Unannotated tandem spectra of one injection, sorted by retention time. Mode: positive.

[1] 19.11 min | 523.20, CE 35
[
[307.31, 0.02]
[320.20, 0.02]
[352.09, 0.20]
[391.38, 0.03]
[459.11, 0.04]
[474.23, 0.01]
[491.18, 1.00]
[505.29, 0.02]
]

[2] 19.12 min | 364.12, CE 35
[
[123.00, 0.17]
[135.04, 0.05]
[189.20, 0.08]
[207.10, 0.14]
[266.15, 0.06]
[293.06, 0.14]
[311.03, 1.00]
[312.14, 0.12]
[328.25, 0.09]
[328.93, 0.49]
]

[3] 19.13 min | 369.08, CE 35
[
[227.15, 0.01]
[243.19, 0.01]
[271.21, 0.02]
[283.16, 0.05]
[287.12, 0.01]
[307.15, 0.03]
[325.17, 1.00]
[351.17, 0.01]
[359.38, 0.01]
]

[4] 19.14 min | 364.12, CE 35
[
[122.97, 0.11]
[124.15, 0.08]
[208.17, 0.15]
[266.03, 0.06]
[293.94, 0.20]
[311.30, 0.42]
[312.13, 1.00]
[329.21, 0.16]
[330.09, 0.59]
[347.32, 0.07]
]

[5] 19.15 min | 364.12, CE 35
[
[123.09, 0.17]
[135.02, 0.05]
[147.11, 0.05]
[189.11, 0.06]
[207.08, 0.14]
[266.07, 0.05]
[293.08, 0.13]
[311.04, 1.00]
[312.10, 0.11]
[328.98, 0.55]
]

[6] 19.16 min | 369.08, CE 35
[
[243.24, 0.01]
[271.21, 0.02]
[283.20, 0.05]
[287.16, 0.02]
[307.16, 0.03]
[325.20, 1.00]
[359.26, 0.02]
]

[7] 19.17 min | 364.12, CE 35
[
[122.99, 0.09]
[124.08, 0.09]
[207.06, 0.05]
[208.12, 0.12]
[294.16, 0.15]
[311.20, 0.22]
[312.10, 1.00]
[329.20, 0.17]
[330.09, 0.49]
[347.13, 0.12]
]

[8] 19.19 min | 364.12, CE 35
[
[123.02, 0.14]
[147.08, 0.07]
[207.04, 0.20]
[293.03, 0.15]
[310.48, 0.10]
[311.15, 1.00]
[312.21, 0.10]
[328.87, 0.64]
[329.92, 0.06]
[347.12, 0.06]
]

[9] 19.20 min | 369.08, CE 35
[
[243.21, 0.02]
[271.09, 0.02]
[283.15, 0.05]
[287.13, 0.01]
[307.17, 0.03]
[325.16, 1.00]
[350.56, 0.02]
[351.30, 0.03]
[352.29, 0.02]
[360.34, 0.02]
]

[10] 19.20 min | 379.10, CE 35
[
[130.05, 0.08]
[185.05, 0.70]
[208.06, 0.07]
[213.12, 0.12]
[217.15, 1.00]
[289.18, 0.16]
[343.38, 0.06]
[360.27, 0.22]
[361.30, 0.26]
[369.45, 0.07]
]

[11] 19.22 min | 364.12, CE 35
[
[122.97, 0.14]
[135.04, 0.04]
[147.06, 0.06]
[189.11, 0.05]
[207.17, 0.14]
[293.07, 0.14]
[309.98, 0.06]
[311.06, 1.00]
[328.93, 0.56]
[346.26, 0.08]
]

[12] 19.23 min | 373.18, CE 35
[
[211.12, 1.00]
[253.25, 0.07]
[260.20, 0.06]
[284.27, 0.06]
[329.30, 0.06]
[345.16, 0.06]
[354.42, 0.06]
[355.25, 0.38]
[356.23, 0.06]
[363.93, 0.11]
]

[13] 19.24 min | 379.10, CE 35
[
[129.99, 0.12]
[185.09, 0.72]
[213.09, 0.11]
[217.10, 1.00]
[233.20, 0.08]
[289.16, 0.12]
[343.20, 0.09]
[346.22, 0.08]
[360.25, 0.26]
[361.17, 0.26]
]

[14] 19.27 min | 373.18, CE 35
[
[211.28, 0.95]
[259.20, 0.11]
[260.20, 0.10]
[327.18, 0.12]
[329.17, 0.17]
[343.06, 0.12]
[345.22, 0.27]
[355.11, 1.00]
[363.54, 0.12]
[364.34, 0.12]
]

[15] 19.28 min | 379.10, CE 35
[
[185.14, 0.54]
[217.17, 0.76]
[233.15, 0.26]
[333.21, 0.22]
[346.24, 0.52]
[347.34, 0.17]
[356.98, 0.17]
[360.16, 0.45]
[361.18, 1.00]
[369.90, 0.27]
]

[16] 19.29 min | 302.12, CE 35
[
[126.96, 0.08]
[140.09, 1.00]
[144.91, 0.23]
[162.99, 0.44]
[182.08, 0.19]
[206.12, 0.12]
[248.19, 0.05]
[266.00, 0.15]
[283.45, 0.08]
[284.09, 0.44]
]

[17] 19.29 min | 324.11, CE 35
[
[185.06, 0.16]
[259.75, 1.00]
[260.61, 0.69]
[261.27, 0.24]
[263.99, 0.20]
[278.27, 0.17]
[279.24, 0.15]
[305.19, 0.21]
[306.12, 0.34]
[307.24, 0.18]
]

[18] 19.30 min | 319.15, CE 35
[
[284.07, 0.01]
[301.33, 0.27]
[302.05, 1.00]
]

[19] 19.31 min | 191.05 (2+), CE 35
[
[149.07, 0.01]
[150.07, 0.02]
[163.08, 0.01]
[170.56, 0.66]
[173.07, 0.02]
[179.55, 1.00]
[187.66, 0.02]
[188.30, 0.12]
[190.99, 0.02]
[199.73, 0.05]
]

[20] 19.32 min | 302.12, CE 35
[
[97.10, 0.03]
[127.02, 0.11]
[140.03, 1.00]
[145.00, 0.25]
[162.96, 0.45]
[182.15, 0.19]
[206.14, 0.10]
[248.25, 0.05]
[266.00, 0.14]
[284.00, 0.51]
]

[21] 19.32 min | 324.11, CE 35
[
[195.03, 0.10]
[242.78, 0.08]
[251.84, 0.17]
[259.67, 0.78]
[260.77, 1.00]
[279.20, 0.07]
[281.98, 0.10]
[305.25, 0.11]
[306.24, 0.14]
[315.19, 0.16]
]

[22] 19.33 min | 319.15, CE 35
[
[284.11, 0.01]
[301.38, 0.30]
[302.02, 1.00]
]

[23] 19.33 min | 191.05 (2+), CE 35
[
[145.19, 0.02]
[149.14, 0.03]
[150.11, 0.02]
[163.12, 0.02]
[170.55, 0.73]
[173.16, 0.04]
[179.45, 1.00]
[188.14, 0.14]
[191.09, 0.02]
[199.73, 0.04]
]

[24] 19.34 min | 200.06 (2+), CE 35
[
[74.02, 0.19]
[100.07, 0.07]
[140.16, 0.05]
[158.88, 1.00]
[170.52, 0.06]
[178.94, 0.14]
[179.57, 0.22]
[181.97, 0.17]
[188.22, 0.37]
[190.81, 0.09]
]

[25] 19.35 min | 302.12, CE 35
[
[109.12, 0.03]
[127.02, 0.09]
[140.09, 1.00]
[145.05, 0.24]
[162.93, 0.46]
[182.09, 0.20]
[206.27, 0.11]
[248.13, 0.05]
[266.06, 0.11]
[283.98, 0.47]
]

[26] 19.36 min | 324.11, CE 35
[
[195.19, 0.07]
[259.69, 1.00]
[260.73, 0.89]
[263.67, 0.07]
[279.56, 0.09]
[283.17, 0.07]
[304.50, 0.11]
[305.45, 0.08]
[306.29, 0.17]
[315.11, 0.10]
]

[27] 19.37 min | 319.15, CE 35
[
[184.24, 0.01]
[273.12, 0.01]
[275.28, 0.01]
[283.54, 0.01]
[300.62, 0.02]
[301.38, 0.21]
[302.06, 1.00]
[309.80, 0.01]
]

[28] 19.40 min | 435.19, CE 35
[
[151.20, 0.18]
[249.08, 0.19]
[273.12, 0.15]
[303.22, 0.16]
[308.92, 0.23]
[310.10, 0.19]
[391.25, 0.17]
[399.08, 0.29]
[416.49, 0.18]
[417.11, 1.00]
]

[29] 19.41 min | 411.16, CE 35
[
[185.17, 0.06]
[203.11, 0.06]
[231.14, 0.06]
[249.12, 1.00]
[291.23, 0.17]
[321.10, 0.07]
[351.32, 0.10]
[367.24, 0.12]
[375.05, 0.07]
[393.25, 0.31]
]

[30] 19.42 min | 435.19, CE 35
[
[128.98, 0.13]
[164.05, 0.18]
[249.09, 0.17]
[254.82, 0.21]
[272.88, 0.42]
[308.36, 0.12]
[309.03, 1.00]
[310.01, 0.14]
[399.12, 0.21]
[417.00, 0.86]
]

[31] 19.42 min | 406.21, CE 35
[
[191.20, 0.02]
[209.12, 0.04]
[227.12, 1.00]
[285.27, 0.02]
[361.19, 0.02]
[362.27, 0.02]
[374.11, 0.02]
[387.85, 0.03]
[388.74, 0.24]
[397.11, 0.01]
]

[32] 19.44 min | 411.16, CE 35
[
[203.15, 0.26]
[231.14, 0.22]
[249.12, 1.00]
[278.98, 0.19]
[291.22, 0.22]
[322.26, 0.13]
[353.35, 0.17]
[367.33, 0.23]
[393.25, 0.57]
[402.45, 0.11]
]

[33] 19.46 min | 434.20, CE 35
[
[128.95, 0.15]
[164.07, 0.17]
[254.45, 0.12]
[273.05, 0.29]
[273.97, 0.19]
[309.00, 1.00]
[310.15, 0.38]
[399.11, 0.12]
[417.08, 0.68]
[417.96, 0.23]
]

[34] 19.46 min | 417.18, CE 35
[
[133.17, 0.16]
[151.18, 0.51]
[169.19, 0.55]
[272.84, 0.23]
[308.98, 1.00]
[371.18, 0.28]
[381.17, 0.21]
[385.34, 0.23]
[399.09, 0.87]
[408.11, 0.38]
]

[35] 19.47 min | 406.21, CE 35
[
[209.28, 0.13]
[227.21, 1.00]
[318.25, 0.09]
[349.24, 0.23]
[361.09, 0.17]
[362.23, 0.12]
[374.19, 0.10]
[388.23, 0.26]
[388.94, 0.19]
[396.94, 0.09]
]

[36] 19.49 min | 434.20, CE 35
[
[128.93, 0.15]
[164.06, 0.17]
[165.01, 0.07]
[254.21, 0.08]
[255.04, 0.17]
[272.90, 0.56]
[288.07, 0.07]
[308.55, 0.23]
[309.17, 1.00]
[416.87, 0.50]
]

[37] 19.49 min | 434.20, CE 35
[
[151.15, 0.27]
[164.09, 0.20]
[249.01, 0.30]
[273.07, 0.41]
[274.01, 0.25]
[309.00, 1.00]
[310.12, 0.63]
[399.16, 0.32]
[417.03, 0.67]
[417.92, 0.43]
]

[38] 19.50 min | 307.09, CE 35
[
[175.08, 0.02]
[203.13, 0.02]
[245.23, 0.03]
[261.11, 0.19]
[271.14, 0.01]
[289.11, 1.00]
]

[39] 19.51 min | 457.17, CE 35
[
[209.19, 0.02]
[245.16, 0.02]
[371.33, 0.06]
[413.29, 1.00]
[439.24, 0.02]
]

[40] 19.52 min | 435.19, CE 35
[
[151.10, 0.22]
[164.08, 0.17]
[249.01, 0.26]
[254.94, 0.16]
[272.98, 0.35]
[309.01, 1.00]
[381.09, 0.12]
[399.13, 0.23]
[416.33, 0.16]
[416.97, 0.50]
]

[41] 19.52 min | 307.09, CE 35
[
[175.22, 0.03]
[203.24, 0.02]
[245.28, 0.03]
[261.10, 0.20]
[271.15, 0.01]
[289.13, 1.00]
]

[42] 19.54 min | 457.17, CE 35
[
[209.26, 0.02]
[245.20, 0.02]
[371.32, 0.05]
[413.29, 1.00]
[439.13, 0.03]
]

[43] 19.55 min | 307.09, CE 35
[
[175.11, 0.03]
[203.11, 0.03]
[245.10, 0.04]
[261.12, 0.23]
[262.20, 0.03]
[271.14, 0.01]
[289.10, 1.00]
[290.12, 0.11]
]

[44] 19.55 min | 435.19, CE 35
[
[151.10, 0.84]
[249.03, 0.94]
[272.81, 0.48]
[308.97, 0.88]
[310.09, 0.37]
[381.05, 0.61]
[399.15, 0.59]
[416.41, 0.64]
[417.19, 1.00]
[418.02, 0.38]
]

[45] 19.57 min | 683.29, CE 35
[
[303.28, 0.07]
[313.22, 0.07]
[345.04, 0.08]
[607.31, 0.05]
[615.29, 0.08]
[629.37, 0.07]
[633.29, 0.32]
[647.27, 0.19]
[651.21, 0.45]
[665.20, 1.00]
]

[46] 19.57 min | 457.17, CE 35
[
[209.13, 0.02]
[245.27, 0.02]
[371.35, 0.06]
[395.34, 0.01]
[411.13, 0.01]
[413.32, 1.00]
[439.25, 0.08]
]

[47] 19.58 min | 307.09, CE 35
[
[175.10, 0.03]
[203.14, 0.03]
[245.17, 0.03]
[261.12, 0.25]
[262.19, 0.04]
[270.99, 0.01]
[289.08, 1.00]
[290.13, 0.11]
]

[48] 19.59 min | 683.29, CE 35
[
[303.20, 0.06]
[313.19, 0.06]
[345.10, 0.07]
[615.34, 0.09]
[629.32, 0.08]
[633.23, 0.30]
[647.26, 0.22]
[650.67, 0.08]
[651.29, 0.38]
[665.19, 1.00]
]

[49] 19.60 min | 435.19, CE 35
[
[199.18, 0.46]
[209.20, 1.00]
[210.34, 0.18]
[227.18, 0.48]
[237.19, 0.31]
[329.20, 0.32]
[400.44, 0.28]
[416.64, 0.27]
[417.31, 0.51]
[425.84, 0.17]
]

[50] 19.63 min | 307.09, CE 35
[
[175.13, 0.03]
[203.17, 0.03]
[245.22, 0.03]
[261.11, 0.24]
[271.16, 0.01]
[289.09, 1.00]
]

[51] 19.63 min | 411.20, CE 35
[
[201.15, 0.28]
[203.11, 0.62]
[231.26, 0.17]
[249.20, 0.60]
[327.35, 0.46]
[351.21, 0.17]
[353.31, 0.18]
[355.24, 0.91]
[367.19, 0.14]
[393.31, 1.00]
]

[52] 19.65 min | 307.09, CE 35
[
[175.12, 0.04]
[203.13, 0.03]
[245.17, 0.03]
[261.12, 0.25]
[289.06, 1.00]
]

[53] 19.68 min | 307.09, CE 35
[
[175.18, 0.04]
[203.17, 0.03]
[245.11, 0.02]
[261.12, 0.24]
[271.13, 0.01]
[289.09, 1.00]
]

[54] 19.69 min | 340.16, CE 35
[
[104.99, 0.04]
[127.09, 0.03]
[231.01, 0.22]
[248.88, 0.18]
[286.98, 0.18]
[304.94, 1.00]
[322.56, 0.01]
]

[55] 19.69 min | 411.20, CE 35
[
[185.21, 0.11]
[201.05, 0.20]
[203.13, 0.60]
[231.31, 0.11]
[249.20, 0.69]
[327.23, 0.45]
[353.30, 0.22]
[355.30, 0.72]
[367.08, 0.11]
[393.19, 1.00]
]

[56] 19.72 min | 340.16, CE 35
[
[105.03, 0.04]
[127.02, 0.04]
[231.01, 0.26]
[248.49, 0.05]
[249.15, 0.15]
[266.11, 0.01]
[287.08, 0.18]
[304.33, 0.09]
[304.95, 1.00]
[322.30, 0.01]
]

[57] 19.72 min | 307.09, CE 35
[
[175.21, 0.04]
[203.11, 0.03]
[245.18, 0.03]
[261.08, 0.26]
[271.08, 0.01]
[289.07, 1.00]
]

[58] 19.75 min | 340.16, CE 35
[
[104.95, 0.04]
[127.04, 0.04]
[182.91, 0.01]
[231.02, 0.22]
[248.39, 0.03]
[249.02, 0.16]
[266.05, 0.02]
[287.04, 0.18]
[304.93, 1.00]
[322.81, 0.01]
]

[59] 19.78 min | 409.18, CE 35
[
[185.03, 0.13]
[201.15, 0.15]
[203.11, 0.82]
[247.16, 0.12]
[289.19, 0.14]
[346.17, 0.17]
[349.35, 0.15]
[365.16, 1.00]
[391.35, 0.21]
[393.26, 0.16]
]

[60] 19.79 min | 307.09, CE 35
[
[175.22, 0.04]
[203.18, 0.03]
[245.22, 0.02]
[261.07, 0.28]
[289.04, 1.00]
]

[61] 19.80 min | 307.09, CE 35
[
[175.17, 0.04]
[203.21, 0.03]
[245.19, 0.03]
[261.12, 0.25]
[289.05, 1.00]
]

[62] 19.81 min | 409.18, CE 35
[
[185.15, 0.17]
[203.13, 0.49]
[247.22, 0.19]
[289.11, 0.09]
[346.23, 0.23]
[365.17, 1.00]
[391.17, 0.52]
[392.42, 0.10]
[393.40, 0.24]
[400.00, 0.11]
]

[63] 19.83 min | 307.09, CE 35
[
[175.11, 0.05]
[203.22, 0.03]
[245.15, 0.03]
[261.08, 0.29]
[262.11, 0.04]
[271.07, 0.01]
[289.10, 1.00]
[290.09, 0.14]
]

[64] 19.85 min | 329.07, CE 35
[
[243.20, 0.01]
[267.27, 0.02]
[285.19, 1.00]
[292.90, 0.01]
[311.22, 0.02]
]

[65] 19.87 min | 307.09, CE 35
[
[130.11, 0.01]
[157.12, 0.01]
[175.23, 0.04]
[203.18, 0.03]
[245.32, 0.02]
[261.12, 0.29]
[262.22, 0.05]
[289.06, 1.00]
[290.08, 0.16]
]

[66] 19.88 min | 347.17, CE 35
[
[185.08, 0.43]
[186.10, 0.01]
[207.30, 0.01]
[247.15, 0.02]
[265.20, 0.02]
[291.17, 1.00]
[292.27, 0.02]
[303.34, 0.02]
[315.35, 0.01]
[329.10, 0.07]
]

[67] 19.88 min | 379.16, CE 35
[
[129.00, 0.05]
[171.13, 0.05]
[185.05, 0.41]
[189.12, 0.05]
[215.07, 0.03]
[217.09, 0.07]
[269.06, 0.04]
[287.18, 0.06]
[305.14, 1.00]
[361.02, 0.08]
]

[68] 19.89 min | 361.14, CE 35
[
[142.18, 0.26]
[166.13, 0.14]
[192.12, 0.60]
[220.13, 0.67]
[301.17, 0.23]
[305.16, 1.00]
[317.27, 0.04]
[329.18, 0.31]
[333.13, 0.10]
[343.19, 0.08]
]

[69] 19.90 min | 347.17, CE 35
[
[185.19, 0.42]
[186.18, 0.03]
[207.16, 0.02]
[223.14, 0.03]
[243.04, 0.06]
[291.18, 1.00]
[292.25, 0.11]
[328.44, 0.05]
[329.33, 0.03]
[330.27, 0.03]
]

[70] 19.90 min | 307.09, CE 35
[
[175.18, 0.04]
[203.19, 0.03]
[245.21, 0.03]
[261.14, 0.25]
[271.06, 0.01]
[289.04, 1.00]
]

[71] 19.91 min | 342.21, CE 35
[
[107.02, 0.18]
[162.29, 0.08]
[162.95, 0.43]
[218.91, 0.02]
[268.54, 0.10]
[269.16, 0.28]
[324.08, 0.14]
[324.87, 1.00]
]

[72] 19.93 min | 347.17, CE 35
[
[138.04, 0.01]
[185.12, 0.38]
[186.18, 0.05]
[215.13, 0.04]
[223.20, 0.02]
[291.22, 1.00]
[292.19, 0.13]
[328.51, 0.02]
[329.23, 0.02]
[330.23, 0.02]
]

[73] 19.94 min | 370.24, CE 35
[
[107.11, 0.30]
[162.40, 0.11]
[163.03, 0.49]
[218.72, 0.06]
[268.37, 0.12]
[269.06, 1.00]
[325.07, 0.11]
[352.20, 0.04]
[353.54, 0.05]
[361.11, 0.04]
]

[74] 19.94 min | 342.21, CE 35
[
[107.11, 0.17]
[162.36, 0.07]
[162.97, 0.49]
[218.81, 0.03]
[268.37, 0.03]
[268.98, 0.36]
[323.11, 0.03]
[324.24, 0.23]
[324.93, 1.00]
[333.37, 0.01]
]

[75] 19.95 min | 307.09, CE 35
[
[175.20, 0.03]
[191.13, 0.01]
[203.10, 0.03]
[245.21, 0.03]
[261.04, 0.26]
[271.26, 0.01]
[275.36, 0.01]
[289.08, 1.00]
]

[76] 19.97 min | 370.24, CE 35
[
[107.09, 0.23]
[162.10, 0.04]
[162.95, 0.43]
[207.22, 0.02]
[208.18, 0.03]
[218.73, 0.04]
[248.97, 0.02]
[268.89, 1.00]
[324.79, 0.09]
[352.24, 0.03]
]

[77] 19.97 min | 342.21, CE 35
[
[107.07, 0.17]
[162.88, 0.53]
[219.06, 0.01]
[227.14, 0.01]
[251.23, 0.02]
[268.55, 0.06]
[269.18, 0.28]
[297.22, 0.02]
[324.15, 0.19]
[324.89, 1.00]
]

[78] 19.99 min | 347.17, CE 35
[
[129.07, 0.01]
[144.16, 0.04]
[185.14, 0.46]
[186.25, 0.10]
[243.05, 0.01]
[291.17, 1.00]
[292.19, 0.35]
[304.54, 0.02]
[330.16, 0.03]
]

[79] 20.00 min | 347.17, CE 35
[
[185.19, 0.40]
[186.19, 0.02]
[215.18, 0.03]
[223.14, 0.04]
[291.20, 1.00]
[292.16, 0.13]
[304.60, 0.03]
[328.14, 0.03]
[329.11, 0.05]
[330.08, 0.02]
]

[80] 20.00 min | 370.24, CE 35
[
[107.07, 0.32]
[162.85, 0.65]
[218.85, 0.05]
[268.50, 0.21]
[269.11, 1.00]
[324.26, 0.06]
[324.99, 0.12]
[334.56, 0.06]
[352.32, 0.08]
[353.64, 0.06]
]

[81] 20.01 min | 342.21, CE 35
[
[107.09, 0.16]
[162.31, 0.06]
[163.02, 0.39]
[251.00, 0.03]
[268.92, 0.32]
[297.19, 0.02]
[298.36, 0.02]
[323.69, 0.07]
[324.77, 1.00]
[333.03, 0.06]
]

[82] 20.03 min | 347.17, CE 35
[
[144.07, 0.04]
[185.15, 0.48]
[186.09, 0.04]
[223.24, 0.09]
[291.20, 1.00]
[292.20, 0.08]
[301.09, 0.05]
[328.07, 0.05]
[329.23, 0.09]
[330.27, 0.05]
]

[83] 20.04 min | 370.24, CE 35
[
[107.01, 0.25]
[163.08, 0.42]
[269.06, 1.00]
[282.22, 0.19]
[324.45, 0.14]
[335.00, 0.21]
[352.29, 0.28]
[353.13, 0.17]
[353.96, 0.16]
[360.88, 0.18]
]

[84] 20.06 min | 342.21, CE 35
[
[107.02, 0.12]
[163.07, 0.33]
[250.21, 0.06]
[251.10, 0.12]
[268.99, 0.27]
[296.48, 0.08]
[297.40, 0.06]
[323.82, 0.15]
[324.68, 1.00]
[332.84, 0.08]
]

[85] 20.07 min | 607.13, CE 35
[
[255.12, 1.00]
[256.18, 0.14]
[431.11, 0.11]
[432.16, 0.02]
[559.96, 0.04]
[561.17, 0.03]
[563.28, 0.01]
]

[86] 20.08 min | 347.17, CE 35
[
[185.13, 0.47]
[291.22, 1.00]
[301.16, 0.08]
[302.30, 0.03]
[304.54, 0.06]
[316.24, 0.03]
[329.11, 0.19]
[331.29, 0.03]
[337.61, 0.04]
[338.43, 0.12]
]

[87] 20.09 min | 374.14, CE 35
[
[177.08, 0.24]
[195.06, 1.00]
[212.06, 0.09]
[330.31, 0.03]
[338.22, 0.10]
[339.05, 0.11]
[355.33, 0.03]
[355.93, 0.02]
[356.58, 0.21]
[365.43, 0.03]
]

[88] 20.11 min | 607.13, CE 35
[
[255.15, 1.00]
[256.11, 0.14]
[431.11, 0.11]
[432.27, 0.02]
]

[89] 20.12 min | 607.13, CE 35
[
[255.19, 1.00]
[256.19, 0.18]
[431.18, 0.08]
[432.16, 0.03]
]

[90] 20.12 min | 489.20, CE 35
[
[183.16, 0.03]
[205.13, 0.01]
[223.15, 0.05]
[241.21, 0.26]
[297.24, 0.02]
[309.27, 0.05]
[327.11, 0.02]
[445.31, 0.01]
[471.23, 1.00]
[472.45, 0.01]
]

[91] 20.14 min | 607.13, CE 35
[
[255.13, 1.00]
[256.15, 0.15]
[431.17, 0.12]
[432.32, 0.02]
]

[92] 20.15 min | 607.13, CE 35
[
[255.11, 1.00]
[256.13, 0.26]
[431.16, 0.10]
[432.25, 0.05]
]

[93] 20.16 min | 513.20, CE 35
[
[245.13, 0.04]
[247.14, 0.02]
[289.17, 0.10]
[395.34, 0.03]
[427.43, 0.06]
[451.44, 0.06]
[469.31, 1.00]
[480.12, 0.03]
[481.16, 0.04]
[495.20, 0.18]
]

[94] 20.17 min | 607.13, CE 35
[
[255.17, 1.00]
[256.15, 0.12]
[431.13, 0.12]
[432.21, 0.02]
]

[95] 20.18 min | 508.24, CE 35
[
[189.11, 0.18]
[191.10, 0.58]
[207.11, 0.50]
[225.25, 0.10]
[419.25, 0.21]
[437.10, 0.81]
[454.50, 0.20]
[455.21, 0.68]
[473.14, 0.10]
[490.08, 1.00]
]

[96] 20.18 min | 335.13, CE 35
[
[159.09, 1.00]
[169.12, 0.09]
[187.15, 0.12]
[197.06, 0.13]
[201.11, 0.34]
[215.03, 0.38]
[233.08, 0.08]
[243.09, 0.12]
[299.14, 0.28]
[317.13, 0.65]
]

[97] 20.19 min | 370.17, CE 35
[
[159.11, 0.02]
[177.05, 0.16]
[207.15, 0.04]
[208.21, 0.02]
[233.20, 0.02]
[335.21, 1.00]
[351.55, 0.07]
[352.76, 0.79]
[353.72, 0.02]
[360.50, 0.02]
]

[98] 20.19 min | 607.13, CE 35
[
[255.14, 1.00]
[256.13, 0.31]
[431.23, 0.11]
[432.21, 0.05]
]

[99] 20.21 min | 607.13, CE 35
[
[255.11, 1.00]
[431.17, 0.12]
]

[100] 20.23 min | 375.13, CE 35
[
[162.99, 0.04]
[199.17, 1.00]
[241.23, 0.17]
[271.29, 0.06]
[299.23, 0.05]
[329.28, 0.06]
[339.19, 0.09]
[356.26, 0.08]
[357.25, 0.32]
[359.40, 0.05]
]

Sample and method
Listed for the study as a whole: Medicago truncatula, blank sample
Acquired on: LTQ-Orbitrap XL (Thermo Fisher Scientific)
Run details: organism: Medicago truncatula; cultivar: Jemalong A17; treatment: 34S-labeled; tissue: shoot
Data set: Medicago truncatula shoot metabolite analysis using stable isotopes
